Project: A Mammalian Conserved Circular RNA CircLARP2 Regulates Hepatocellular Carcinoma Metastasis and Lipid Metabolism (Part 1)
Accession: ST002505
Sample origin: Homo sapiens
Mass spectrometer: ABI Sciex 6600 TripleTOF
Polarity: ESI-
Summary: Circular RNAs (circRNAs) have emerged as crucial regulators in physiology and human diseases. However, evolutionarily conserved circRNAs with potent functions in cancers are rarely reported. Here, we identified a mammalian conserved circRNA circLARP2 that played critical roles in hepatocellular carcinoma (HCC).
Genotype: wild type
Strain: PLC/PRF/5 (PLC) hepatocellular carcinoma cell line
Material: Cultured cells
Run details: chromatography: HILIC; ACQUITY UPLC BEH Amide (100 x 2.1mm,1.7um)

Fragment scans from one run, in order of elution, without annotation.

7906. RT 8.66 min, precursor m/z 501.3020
300.860 100
195.115 97
238.119 82
270.144 76
256.125 68
212.141 62
318.860 53
318.877 53
78.963 41
397.933 41
145.101 32
96.965 21
128.033 21
221.057 21

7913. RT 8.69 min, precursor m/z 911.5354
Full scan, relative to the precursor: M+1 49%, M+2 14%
911.529 100
782.495 3
908.647 3
729.000 2
748.092 2
748.115 2
545.883 1
668.155 1
728.685 1
728.852 1
729.034 1
749.115 1
782.452 1
783.494 1

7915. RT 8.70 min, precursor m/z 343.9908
78.958 100
96.972 100
200.970 100
96.011 52
132.034 52
145.096 52
169.060 52
212.030 52
213.030 52
227.984 52
256.012 52
284.245 52

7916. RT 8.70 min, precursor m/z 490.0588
78.963 100
166.973 100
314.065 100
410.080 100
128.033 52
169.064 52
238.878 52
327.018 52
330.125 52
346.058 52
374.113 52
446.087 52
472.042 52

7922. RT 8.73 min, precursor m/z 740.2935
740.285 100
706.288 16
155.045 12
401.124 8
435.130 8
643.037 8
722.176 8
143.046 4
239.015 4
272.092 4
306.066 4
356.831 4
383.117 4
433.089 4

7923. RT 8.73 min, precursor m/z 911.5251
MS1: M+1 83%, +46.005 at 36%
911.530 100
728.958 3
740.300 3
748.074 3
782.492 3
346.053 2
544.918 2
565.050 2
612.700 2
668.152 2
710.678 2
710.948 2
729.015 2
740.254 2

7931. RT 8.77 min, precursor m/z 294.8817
111.008 100
155.002 10
67.018 9
199.009 5
85.029 4
43.000 3
136.986 3
138.987 3
129.018 2
78.962 2
83.016 2
120.975 2
112.015 1
137.005 1

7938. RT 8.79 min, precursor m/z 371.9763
111.008 100
67.020 6
154.998 6
197.957 6
199.003 6
78.958 3
85.025 3
129.016 3
154.015 3
188.981 3
198.939 3

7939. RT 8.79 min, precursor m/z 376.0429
78.961 100
115.002 100
223.053 100
257.032 100
111.003 50
127.049 50
145.052 50
154.998 50
185.050 50
201.937 50
289.007 50
340.821 50
358.830 50

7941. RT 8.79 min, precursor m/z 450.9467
111.012 100
258.923 100
154.991 50
187.170 50
216.928 50
217.010 50
294.836 50
316.828 50
330.961 50
396.790 50
450.941 50

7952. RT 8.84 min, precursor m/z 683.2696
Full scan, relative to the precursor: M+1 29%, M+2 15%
261.128 100
605.292 76
606.288 7
343.154 6
639.272 5
412.191 5
119.036 5
370.177 5
150.059 4
174.074 3
243.119 3
262.139 3
490.160 3
101.026 2

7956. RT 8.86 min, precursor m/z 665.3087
261.135 100
605.289 22
219.104 13
150.049 10
318.867 10
343.152 10
114.055 6
119.033 6
224.002 6
225.840 6
243.125 6
344.898 6
362.930 6
412.188 6

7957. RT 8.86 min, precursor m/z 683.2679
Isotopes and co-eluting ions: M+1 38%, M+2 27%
261.130 100
605.289 90
683.269 17
606.285 10
343.147 6
119.039 6
412.194 5
639.276 5
150.054 4
243.128 4
168.062 3
219.110 3
430.190 3
59.014 2

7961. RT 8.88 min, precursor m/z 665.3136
261.128 100
605.286 30
119.034 6
318.882 6
114.056 5
150.053 5
412.186 5
430.197 5
501.943 5
219.106 4
343.142 4
344.901 4
606.289 4
665.315 4

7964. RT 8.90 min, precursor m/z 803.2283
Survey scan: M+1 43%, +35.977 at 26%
803.232 100
605.279 61
683.266 18
261.132 14
725.249 14
270.019 11
381.093 11
238.998 9
610.125 9
178.976 6
238.987 6
490.173 6
521.914 6
584.759 6

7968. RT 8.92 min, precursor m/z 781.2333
683.265 100
605.289 41
261.137 9
721.209 7
781.222 7
396.840 6
490.163 6
562.761 6
580.746 6
598.759 6
606.305 6
660.022 6
684.276 6
154.065 4

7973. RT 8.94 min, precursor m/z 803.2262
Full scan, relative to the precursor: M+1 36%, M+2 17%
803.215 100
683.273 32
605.289 28
683.243 16
270.012 11
785.198 11
381.087 9
725.237 9
238.993 7
261.130 7
610.131 7
725.214 7
785.249 7
152.939 4

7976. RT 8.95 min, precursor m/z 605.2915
384.983 100
362.004 42
402.991 42
282.041 32
261.134 26
323.028 21
300.044 15
272.959 13
78.958 9
176.935 8
305.017 7
508.078 5
158.929 4
260.962 4

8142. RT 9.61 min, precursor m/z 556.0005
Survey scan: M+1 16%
555.995 100
535.994 11
475.988 6
393.971 5
554.260 2
134.045 2
538.009 1
455.985 1
493.978 1
515.960 1
515.982 1
537.986 1
78.957 1
331.951 1

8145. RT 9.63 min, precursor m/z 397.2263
397.227 100
78.959 13
258.880 13
96.960 10
59.015 8
134.047 8
148.045 8
360.829 8
258.866 5
276.864 5
296.847 5
318.887 5
342.813 5
342.832 5

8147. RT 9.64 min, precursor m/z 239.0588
74.008 100
120.013 28
64.953 14
86.023 14
154.063 14
78.961 11
71.990 8
223.025 8
59.014 6
61.985 6
93.044 6
158.920 6
220.861 6
222.258 6

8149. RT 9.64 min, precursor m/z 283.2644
283.265 100
61.993 36
154.060 36
43.002 24
78.956 24
96.972 24
114.982 24
108.058 12
128.030 12
137.024 12
153.073 12
178.101 12
210.040 12

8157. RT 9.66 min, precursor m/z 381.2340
381.229 100
78.960 29
96.968 19
242.878 19
280.900 19
280.914 19
281.906 19
59.015 10
96.957 10
131.077 10
190.947 10
197.955 10
200.948 10
220.898 10

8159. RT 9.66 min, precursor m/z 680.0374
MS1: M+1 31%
555.994 100
59.015 11
556.995 2
680.029 2
475.997 2
536.000 2
554.279 2
662.681 2

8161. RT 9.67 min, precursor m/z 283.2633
283.260 100
78.959 23
59.011 15
96.966 15
154.065 15
200.962 15
61.985 8
128.039 8
200.984 8

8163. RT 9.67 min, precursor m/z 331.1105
154.062 100
276.866 58
78.923 33
96.972 33
258.914 33
59.014 22
78.953 22
204.971 22
246.897 22
294.882 22
312.896 22
72.012 11
137.032 11
143.051 11

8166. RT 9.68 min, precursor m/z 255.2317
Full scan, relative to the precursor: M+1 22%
78.958 100
131.085 100

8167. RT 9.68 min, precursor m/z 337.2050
337.204 100
42.998 60
78.960 60
274.880 60
59.012 40
111.012 40
154.062 40
300.864 40
318.894 40
78.952 20
96.965 20
198.907 20
255.221 20
258.909 20

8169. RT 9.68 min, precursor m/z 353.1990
96.960 100
339.209 100
59.017 67
78.958 67
188.933 67
58.030 33
59.011 33
131.081 33
143.043 33
177.030 33
180.030 33
180.070 33
188.967 33
198.911 33

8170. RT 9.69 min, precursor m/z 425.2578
425.256 100
128.043 60
158.931 60
306.078 60
78.959 40
197.053 40
254.082 40
272.087 40
312.945 40
328.055 40
96.955 20
134.042 20
143.046 20
158.916 20

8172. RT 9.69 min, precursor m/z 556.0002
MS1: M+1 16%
556.001 100
393.965 5
476.003 5
535.997 5
373.961 2
471.968 2
493.978 2
538.723 2
141.013 1
305.191 1
393.993 1
413.970 1
455.976 1
471.996 1

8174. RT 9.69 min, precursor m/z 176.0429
78.956 100
81.047 100
78.913 50
121.025 50
131.040 50
139.931 50
149.033 50

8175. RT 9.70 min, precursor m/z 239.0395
74.006 100
78.958 46
93.048 43
154.063 43
223.025 43
64.953 35
61.988 26
71.988 26
86.025 26
120.016 26
137.037 26
207.047 26
220.856 26
42.000 17

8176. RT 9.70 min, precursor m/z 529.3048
529.307 100
223.021 24
78.956 12
154.063 12
204.989 12
223.034 12
282.964 12
409.070 12

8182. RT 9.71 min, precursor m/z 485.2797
485.276 100
78.958 11
441.239 11
301.892 5
324.882 5
340.842 5
385.866 5
449.798 5

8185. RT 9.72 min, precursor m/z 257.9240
61.990 100
131.081 67
214.916 33
255.233 33

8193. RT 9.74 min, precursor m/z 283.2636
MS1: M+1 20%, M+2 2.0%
61.988 100
78.964 100
59.013 50
154.051 50
200.934 50
223.067 50
223.966 50
224.000 50
224.111 50
225.831 50
227.888 50

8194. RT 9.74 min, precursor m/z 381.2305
381.229 100
96.961 60
280.905 60
59.016 40
363.860 40
61.989 20
78.957 20
173.959 20
198.959 20
242.880 20
283.248 20
316.861 20
318.840 20
318.885 20

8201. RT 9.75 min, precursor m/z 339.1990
339.199 100
78.958 30
325.181 30
61.989 24
59.015 18
183.020 18
183.006 12
42.999 6
199.943 6
238.880 6
256.874 6
257.918 6
260.917 6
276.866 6

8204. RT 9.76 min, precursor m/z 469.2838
469.286 100
326.046 14
396.843 14

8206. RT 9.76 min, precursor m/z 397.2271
397.227 100
96.962 17
59.016 11
78.957 6
200.940 6
258.871 6
280.902 6
296.842 6
300.860 6
339.184 6
361.836 6
379.867 6

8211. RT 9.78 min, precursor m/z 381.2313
381.232 100
78.961 13
96.962 13
280.898 10
318.882 10
318.892 10
362.882 10
319.892 6
344.859 6
42.997 3
59.011 3
80.967 3
122.972 3
173.966 3

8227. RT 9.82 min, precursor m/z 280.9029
224.103 100
61.988 50
198.945 50
200.894 50
223.269 50
223.863 50
225.861 50
226.053 50
226.237 50
227.852 50
228.064 50

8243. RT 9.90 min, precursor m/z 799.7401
763.681 100
763.789 100
763.848 100
781.635 100
781.745 100
61.985 64
94.924 64
116.971 64
703.665 64
703.777 64
721.719 64
745.662 64
745.689 64
763.646 64

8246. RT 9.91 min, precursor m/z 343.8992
258.919 100
61.985 75
43.000 50
176.039 50
284.259 50
200.940 25
240.900 25
259.914 25
282.948 25
283.272 25

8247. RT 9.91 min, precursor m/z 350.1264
265.146 100
188.943 36
96.957 22
61.988 18
294.904 13
96.962 9
204.909 9
244.905 9
266.156 9
288.885 9
310.889 9
78.956 4
116.924 4
154.062 4

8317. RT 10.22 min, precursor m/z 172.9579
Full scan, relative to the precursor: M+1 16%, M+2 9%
136.937 100
154.947 27
76.971 19
98.952 1

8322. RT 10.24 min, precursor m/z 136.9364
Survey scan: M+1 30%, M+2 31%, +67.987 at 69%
76.971 100
93.033 75
99.926 49
136.935 33
42.000 20
65.997 20
78.917 20
108.027 20
65.038 13
66.008 13
78.968 13
81.034 13
92.026 13
101.925 13

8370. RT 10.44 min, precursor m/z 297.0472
132.047 100
61.987 93
149.010 25
297.051 25
183.008 20
216.884 20
59.011 12
79.954 12
92.929 12
116.930 12
253.248 12
264.973 12
281.009 12
83.048 7

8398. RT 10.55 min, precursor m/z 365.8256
61.990 100
146.967 85
119.944 22
121.949 22
265.144 14
59.012 9
126.053 9
281.048 9
286.007 9
60.021 5
63.989 5
94.920 5
96.958 5
116.920 5

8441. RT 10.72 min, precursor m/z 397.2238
397.224 100
59.015 26
61.988 14
96.961 14
83.049 8
339.201 8
369.110 8
119.951 5
146.967 5
254.918 5
335.323 5
41.998 3
116.931 3
121.029 3

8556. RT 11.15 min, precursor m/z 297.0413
61.989 100
132.047 24
264.986 24
59.017 19
183.008 19
75.012 12
79.959 12
92.929 12
96.954 12
149.009 12
157.120 12
199.169 12
212.067 12
213.183 12

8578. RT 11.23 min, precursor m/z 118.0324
100.926 100
90.034 3
99.928 2
61.990 1

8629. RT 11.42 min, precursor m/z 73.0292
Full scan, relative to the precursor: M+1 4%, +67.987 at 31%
73.027 100
41.997 64
44.996 64
58.007 36

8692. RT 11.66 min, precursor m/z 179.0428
59.016 100
98.950 83
76.970 78
94.981 52
96.961 44
116.963 28
78.969 13
79.958 13
116.954 11
135.039 11
136.940 11
138.909 11
151.078 11
42.001 7

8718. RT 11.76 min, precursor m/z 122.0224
61.990 100
93.031 25
92.025 14
60.017 5
42.002 4
45.995 4
94.032 4
40.019 3
66.037 3
59.015 2
63.992 2
77.965 2
81.956 2
94.042 2

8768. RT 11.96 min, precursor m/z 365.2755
61.989 100
283.260 67
146.967 65
119.948 31
59.013 18
121.942 15
269.246 9
42.004 6
141.013 6
171.138 6
185.153 6
265.151 6
284.263 6
87.006 3
